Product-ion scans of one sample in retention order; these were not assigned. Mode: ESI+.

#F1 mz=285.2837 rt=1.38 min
103.0759 52
107.0851 57
109.1013 55
111.1147 65
115.0773 38
117.0898 99
121.1004 78
123.1171 54
125.0934 57
129.0933 58
131.1052 64
135.1150 65
139.1104 62
149.1303 54
153.1246 43
159.1357 57
163.1456 66
165.1619 41
167.1391 56
187.1669 90
191.1817 52
201.1819 71
215.1989 56
229.2156 40
243.2261 44
244.2335 42
247.2440 100
283.1490 51

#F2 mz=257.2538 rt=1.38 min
91.0532 21
97.0656 19
99.0826 20
103.0732 28
111.1131 19
121.9550 21
123.1170 21
130.0914 27
131.1093 33
132.1060 20
135.1130 23
139.1114 31
145.1198 20
150.1362 20
153.1245 31
154.1227 24
167.1436 36
173.1524 49
180.0896 26
201.1842 100
205.1964 21
209.1962 23
215.2007 22
219.2075 77
237.2221 32
239.1491 20
240.1001 23
255.2356 24

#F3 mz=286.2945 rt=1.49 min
95.0827 36
97.0626 33
97.1017 34
103.0730 72
104.0788 51
111.0784 48
111.1147 48
116.0412 31
117.0887 49
121.0998 67
124.0785 31
125.0919 46
131.1040 100
145.1215 34
153.1259 33
163.1467 52
167.1417 52
173.1539 31
177.1641 54
187.1655 45
201.1806 49
205.2051 34
215.1986 64
216.2014 31
223.2089 37
243.2318 54
247.2432 31
249.1455 31

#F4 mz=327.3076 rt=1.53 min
95.0497 5
97.1005 3
103.0747 4
111.0775 4
121.1002 4
123.1104 4
139.1112 4
146.1099 4
149.1342 4
150.1338 4
153.1672 3
163.1446 4
165.1605 3
177.1059 4
187.1667 4
189.1740 4
192.1884 4
199.1715 4
211.9949 3
230.2105 4
267.2658 14
268.2686 8
285.2762 100
286.2819 19
287.2809 6
295.1928 4
303.2858 22
304.2914 9

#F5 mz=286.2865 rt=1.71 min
95.0845 28
103.0745 100
107.0829 36
109.0993 39
111.0780 46
111.1121 40
112.0834 25
117.0889 75
123.1191 25
125.0953 41
139.1089 31
143.1427 26
145.1247 39
153.1250 51
159.1362 41
171.9996 29
173.1513 28
174.1548 48
177.1609 40
187.1674 82
195.1709 26
201.1806 83
205.1869 32
209.1888 45
229.2154 40
243.2246 29
245.2380 28
247.2380 45

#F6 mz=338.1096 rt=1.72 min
139.0713 19
181.0782 18
183.0928 17
185.0673 18
209.0582 20
258.2556 17
259.0677 18
299.2983 18
319.2800 19
331.1976 18
338.1070 100

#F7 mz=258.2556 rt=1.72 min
97.0977 46
103.0763 91
105.0290 39
107.0867 86
109.0999 48
117.0899 100
121.1014 46
123.1146 71
125.0939 36
129.0910 43
131.1082 32
136.1212 36
145.1203 57
148.9812 39
149.1331 38
153.1240 63
159.1343 38
163.1420 50
165.9933 39
167.9535 38
174.1522 34
179.0265 38
181.1510 34
185.1451 39
192.1800 36
219.2043 39
238.0834 43
249.0637 36

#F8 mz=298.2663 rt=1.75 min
95.0846 6
103.0766 8
109.1009 12
117.0887 8
121.0980 6
123.1170 6
127.1445 8
136.1143 6
137.1322 12
141.1635 7
151.1467 6
164.1517 6
173.1555 13
184.0141 6
213.0818 6
219.1728 6
221.2261 6
235.1354 6
237.2118 5
239.2350 24
239.9615 6
240.2397 6
245.9953 7
257.2450 100
258.2500 23
275.2573 26
276.2551 5

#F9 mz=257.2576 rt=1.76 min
97.0684 16
97.0997 28
103.0746 100
111.0806 18
117.0895 50
118.1063 18
121.1013 19
125.0938 26
126.0975 25
131.1037 34
135.1179 36
139.1135 31
149.1308 43
153.1269 53
154.1307 16
159.1357 39
163.1499 31
165.1568 16
173.1484 18
190.9638 17
195.1682 27
202.1881 16
216.1984 19
219.2057 25
220.2160 16
237.0814 17
237.2150 16
238.2369 16

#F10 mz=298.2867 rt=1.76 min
93.0695 8
95.0862 6
96.0817 6
97.0997 8
101.0555 7
124.1161 7
129.0933 6
135.1187 6
139.1089 6
140.0578 6
149.1317 7
157.1318 8
159.1419 6
167.0838 6
171.0946 6
196.1777 7
200.2053 8
201.1798 7
213.1050 6
229.1168 8
239.0938 6
239.2361 12
240.2434 9
257.2465 100
258.2509 29
275.2569 27
276.2573 6
293.2637 6

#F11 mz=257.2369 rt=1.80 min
95.0826 57
115.0751 59
117.0958 59
120.0763 54
121.1024 51
133.0651 57
139.1093 59
145.1166 54
149.0613 57
153.0195 57
153.1240 62
163.0719 59
163.1445 59
187.1621 84
192.1717 54
201.1809 59
215.0598 54
215.2026 62
216.9766 57
219.2051 97
220.2071 54
222.1259 57
225.1526 59
233.0881 68
235.0835 65
239.0907 57
239.1474 100
255.1276 76

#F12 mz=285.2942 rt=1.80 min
97.0658 38
97.1008 73
103.0745 47
105.0338 47
117.0905 85
121.1009 67
123.1148 38
125.1326 38
129.0984 42
139.1135 55
145.1267 44
153.1255 51
159.1394 47
163.1496 44
167.1462 40
173.1554 42
177.1601 82
181.1583 45
186.0477 40
201.1785 56
229.0686 44
231.0619 44
233.2131 49
240.0878 42
243.2300 58
245.0638 45
265.2504 100
283.1491 96

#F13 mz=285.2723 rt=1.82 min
96.0896 31
97.0998 31
98.1034 31
103.0731 76
117.0896 100
125.0971 33
131.1066 65
135.1144 59
140.1130 30
149.1268 31
159.1404 31
163.1439 55
172.0988 50
173.1535 33
181.1601 43
187.1644 71
191.1837 34
195.0988 33
201.1790 41
202.1906 45
205.1809 45
215.2014 48
216.0319 33
229.2155 30
243.2299 39
247.2413 79
265.2500 38
283.1273 40

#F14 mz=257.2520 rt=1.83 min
95.0889 29
97.0652 26
99.1123 23
101.0602 37
103.0746 100
107.0852 24
117.0873 38
121.0631 22
121.0994 42
123.1171 28
131.1063 38
135.1160 51
137.1299 22
139.1084 83
145.1206 34
153.1314 48
159.1374 42
163.0732 23
167.1430 56
173.1519 37
195.1674 24
201.1861 28
211.0494 22
219.2090 69
229.1139 22
232.1089 23
237.2207 35
255.1119 31

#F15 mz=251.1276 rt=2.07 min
91.0533 7
109.0606 7
119.0872 7
123.1127 13
139.0410 8
169.9540 7
181.0542 9
191.0822 8
203.0330 11
210.0918 7
216.1022 7
221.0480 6
231.0592 7
233.0690 12
245.2634 7
249.1049 6
251.1251 100

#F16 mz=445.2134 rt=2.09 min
105.0311 8
115.0518 15
133.0676 9
137.0927 8
145.0593 8
147.1211 9
152.9656 9
156.1019 8
167.1071 8
171.0971 12
172.0937 8
174.1498 11
177.0848 9
190.0145 8
190.1241 8
199.1184 10
218.1293 9
219.0670 10
223.0873 10
245.0391 8
247.1323 38
265.1403 100
266.1469 19
317.8397 9
347.0908 9
385.2710 8
443.1462 10
443.2760 9

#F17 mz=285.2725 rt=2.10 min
93.0715 13
98.0661 8
103.0748 15
103.9581 9
107.0868 10
109.0627 7
109.1028 7
122.0649 7
125.1305 12
131.1038 12
135.1163 12
139.1165 7
149.1289 15
159.1359 12
163.1508 7
167.1448 13
173.1530 11
187.1686 12
191.1779 8
201.1850 7
206.1080 7
212.0587 7
215.1965 12
216.1980 7
233.2106 7
243.0576 7
283.1484 15
285.2767 100

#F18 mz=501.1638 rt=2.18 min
115.0368 6
115.0816 4
123.0332 4
137.0582 19
138.0630 3
145.0664 4
155.0825 5
180.0683 5
183.0687 6
191.0710 5
203.0623 4
255.1055 4
271.0901 4
274.0135 4
278.1262 5
307.2566 4
335.0951 5
347.0832 6
350.0750 4
388.2070 4
401.0544 5
440.1418 4
443.2953 4
445.1781 4
445.3207 4
483.9682 6
499.1692 4
501.1569 100

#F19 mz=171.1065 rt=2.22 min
96.0545 82
107.0847 89
111.0419 79
123.0782 82
130.9591 79
135.0448 93
137.0414 75
149.0881 75
150.0193 100
151.0694 71
152.0448 71
155.0947 64
158.0778 96
159.0642 79

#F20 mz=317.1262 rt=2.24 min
105.0341 14
110.0699 6
115.0539 7
121.0631 6
123.0774 7
130.0484 6
149.0583 66
150.0615 18
167.0660 10
168.1032 7
171.0980 100
172.1023 10
179.0374 7
182.0561 9
184.1734 7
185.0789 15
191.0821 6
194.0523 15
195.0596 9
197.0790 19
209.0770 20
227.0877 8
235.1003 9
251.0897 7
263.0903 28
264.0938 7
281.1026 17
315.2015 10

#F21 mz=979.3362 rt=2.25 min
185.0809 7
202.0777 7
216.9388 9
223.0873 8
262.9932 8
279.0655 7
283.1555 7
301.0952 7
306.0313 7
317.1246 5
349.1347 7
364.0309 7
496.2084 8
497.1078 7
497.1918 6
501.1535 100
502.1575 13
503.1234 7
503.1566 15
504.1698 5
536.0939 7
544.2031 8
618.7082 7
658.3060 7
786.3069 7
922.0401 8
952.7546 9

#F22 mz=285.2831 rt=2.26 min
103.0738 21
107.0888 14
110.1024 13
121.0937 22
125.0936 27
131.1056 15
132.0443 14
135.1148 31
139.1130 26
145.1189 14
159.1343 25
161.0967 14
163.0760 14
167.0720 20
167.1423 21
171.1013 13
173.1519 29
181.1932 13
187.1679 22
201.1870 31
213.1121 14
215.2007 19
229.2159 18
234.2157 14
247.2416 17
250.1570 14
251.1264 21
283.1513 100

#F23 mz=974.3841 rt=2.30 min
124.0608 9
130.0642 8
133.0514 9
170.0549 7
185.0811 31
192.0793 8
194.0561 8
195.0683 9
195.0960 8
197.0755 13
207.0623 7
209.0791 11
251.9652 9
263.0876 8
266.1006 7
268.0013 9
279.0388 9
291.0006 7
317.1186 15
347.1376 15
479.1670 11
496.2005 24
497.1937 10
501.1578 100
502.1613 20
593.0417 7
637.0604 7
929.4074 7

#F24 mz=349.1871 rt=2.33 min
107.0476 9
110.0323 8
128.0563 7
149.0540 8
153.0515 8
162.0620 8
165.0674 14
175.0717 8
182.0720 8
184.8564 8
185.0812 20
187.1068 8
201.1262 9
203.0736 7
204.0750 7
209.0956 8
210.0944 7
213.0818 8
223.0692 9
251.0381 8
257.1577 7
267.1621 8
272.0752 8
278.1162 8
285.1124 7
288.0641 8
311.1273 16
349.1823 100

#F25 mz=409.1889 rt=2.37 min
99.0451 51
105.0699 51
135.0796 46
152.9656 46
161.0614 46
167.1071 49
205.1046 49
209.0762 100
221.0815 56
233.1217 61
251.1833 63
255.0961 49
258.0706 49
260.1412 61
264.0066 56
278.1559 49
296.1685 56
298.0911 66
311.0497 56
318.1198 51
325.0936 49
326.2166 51
327.1005 56
335.1864 54
359.1955 54
390.1920 54
395.0374 51
407.1968 51

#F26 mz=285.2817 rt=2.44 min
89.0609 7
95.0846 11
103.0726 11
111.0791 11
117.0895 8
121.0979 10
125.0982 7
131.1040 12
135.1178 8
149.1301 7
153.1262 9
159.1362 7
167.0682 10
167.1395 15
173.1541 9
195.1676 10
201.1818 13
205.1795 7
211.0965 13
215.2004 11
225.1032 11
229.2186 11
247.2425 7
261.0203 8
265.1406 13
283.1173 24
283.1494 51
285.2787 100

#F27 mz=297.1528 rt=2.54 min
103.0755 14
109.1021 8
111.0838 8
123.1172 7
145.0474 8
145.1223 7
178.0783 7
185.0902 8
199.0818 8
199.1211 8
205.0960 7
211.0717 16
225.0905 14
239.2348 12
245.1146 10
250.0911 7
254.1222 10
257.2463 100
258.2487 15
267.0866 15
275.2605 18
276.2761 7
282.1743 8
286.9722 7
294.8971 7
295.0849 8
295.1539 12
295.2249 8

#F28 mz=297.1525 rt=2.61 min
113.1321 9
123.1158 8
128.0631 10
131.1054 8
157.0970 9
177.1562 8
187.1788 11
199.0772 10
199.1071 8
203.0781 9
219.1921 8
223.8243 8
233.0891 8
239.0879 36
239.2354 12
240.2390 11
241.0964 8
257.1197 9
257.2459 100
258.2505 14
259.1288 9
261.0783 8
261.1344 8
264.9022 8
275.2581 24
276.0976 8
279.1370 17
295.1517 11

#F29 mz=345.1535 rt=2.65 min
97.0304 5
105.0330 14
143.0714 5
145.0472 5
151.0388 5
163.0728 33
164.0730 5
177.0899 5
181.0460 13
181.0727 5
183.0309 4
193.0464 7
193.0934 5
205.0190 5
205.0844 4
211.0714 10
211.1620 4
226.0724 4
227.1618 4
243.1720 4
249.1391 5
257.1159 4
258.0780 5
291.0955 6
295.1461 4
309.1168 6
318.1868 5
345.1508 100

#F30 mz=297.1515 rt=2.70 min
91.0532 12
113.1320 12
116.0610 10
153.0934 10
199.0726 15
205.0987 16
205.1699 11
209.1128 10
211.0746 31
212.0775 12
219.0795 10
225.0914 17
235.0775 15
237.0895 23
239.0874 37
239.2353 22
245.0856 10
250.0595 11
252.1072 12
256.0686 12
257.2457 100
258.2471 17
267.0901 20
275.2607 27
279.1372 68
280.1356 17
295.1506 18
297.1475 14

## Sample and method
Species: Homo sapiens
Acquired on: maXis
Study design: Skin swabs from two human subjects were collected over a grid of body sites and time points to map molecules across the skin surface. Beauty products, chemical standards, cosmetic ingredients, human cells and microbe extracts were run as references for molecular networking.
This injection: material: skin swab
Dataset: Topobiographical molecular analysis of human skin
